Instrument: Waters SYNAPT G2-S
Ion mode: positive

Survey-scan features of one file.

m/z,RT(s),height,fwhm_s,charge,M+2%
332.095,46,2.0e3,29,-,-
196.963,46,9.4e2,24,-,-
263.109,51,2.1e3,20,-,-
110.071,51,2.0e3,25,-,-
186.076,51,2.0e3,13,-,-
160.096,51,1.8e3,24,-,-
162.022,51,1.7e3,20,-,-
200.128,51,1.6e3,13,-,-
146.027,51,1.2e3,20,-,-
146.081,51,1.1e3,24,-,-
142.939,54,2.0e3,17,-,-
261.988,59,1.1e3,16,-,-
303.987,59,1.0e3,20,-,-
145.966,59,8.6e2,16,-,-
396.149,59,5.2e2,40,-,-
230.981,62,1.7e3,16,-,-
173.961,62,1.1e3,20,-,-
111.007,62,7.7e2,20,-,-
228.083,62,7.5e2,25,-,-
280.043,62,7.0e2,23,-,-
258.979,62,6.3e2,16,-,-
212.054,66,2.0e3,15,-,-
197.005,66,1.5e3,20,-,-
226.069,66,1.4e3,28,-,-
126.971,66,5.5e2,40,-,-
339.068,70,2.1e3,16,-,-
143.034,70,2.0e3,20,-,-
322.076,70,1.6e3,13,-,-
227.139,70,1.3e3,16,-,-
201.073,70,1.0e3,25,-,-
366.042,70,1.0e3,21,-,-
244.128,70,6.2e2,36,-,-
289.089,70,5.5e2,16,-,-
272.124,74,2.1e3,25,-,-
191.037,74,1.7e3,21,-,-
173.056,74,1.3e3,20,-,-
169.097,74,7.1e2,28,-,-
193.930,74,4.5e2,48,-,-
215.089,74,3.9e2,20,-,-
121.065,79,2.0e3,16,-,-
242.045,79,2.0e3,28,-,-
167.082,79,1.9e3,16,-,-
136.931,79,1.6e3,68,-,-
238.959,79,1.3e3,20,-,-
149.071,79,1.3e3,13,-,-
224.053,79,1.3e3,13,-,-
267.134,79,1.1e3,16,-,-
283.164,79,9.8e2,16,-,-
256.093,79,8.8e2,23,-,-
201.037,79,7.1e2,20,-,-
243.044,79,5.1e2,40,-,-
207.075,79,3.5e2,24,-,-
194.960,82,1.8e3,16,-,-
172.096,82,1.3e3,20,-,-
237.086,82,1.0e3,28,-,-
413.264,82,7.0e2,48,-,-
151.922,82,3.9e2,31,-,-
148.075,82,3.7e2,15,-,-
263.136,82,3.2e2,28,-,-
418.130,87,2.1e3,28,-,-
143.082,87,2.1e3,15,-,-
261.097,87,2.0e3,15,-,-
189.043,87,1.5e3,15,-,-
237.018,87,1.3e3,12,-,-
190.016,87,1.3e3,12,-,-
234.086,87,8.4e2,15,-,-
240.976,87,6.3e2,15,-,-
284.075,87,6.2e2,20,-,-
287.102,87,5.5e2,43,-,-
259.074,87,5.3e2,15,-,-
143.002,87,5.0e2,24,-,-
360.128,87,4.6e2,20,-,-
112.955,87,4.5e2,20,-,-
110.009,87,3.7e2,43,-,-
158.962,87,3.0e2,28,-,-
141.958,90,5.5e2,36,-,-
271.108,90,4.7e2,20,-,-
140.046,90,4.6e2,31,-,-
144.992,90,4.6e2,36,-,-
190.933,90,3.6e2,28,-,-
115.966,90,3.1e2,35,-,-
359.035,94,2.1e3,12,-,-
168.030,94,2.0e3,15,-,-
112.076,94,1.6e3,20,-,-
166.123,94,1.4e3,12,-,-
113.964,94,1.2e3,48,-,-
140.082,94,1.2e3,16,-,-
206.043,94,9.2e2,16,-,-
159.957,94,6.6e2,31,-,-
164.986,94,5.2e2,15,-,-
322.038,98,1.6e3,23,-,-
236.016,98,1.3e3,15,-,-
159.092,98,1.1e3,16,-,-
195.912,98,1.0e3,31,-,-
303.071,102,1.6e3,20,-,-
137.987,102,9.6e2,48,-,-
144.066,107,1.1e3,12,-,-
268.080,107,9.3e2,23,-,-
199.059,110,2.1e3,33,-,-
131.050,110,1.7e3,44,-,-
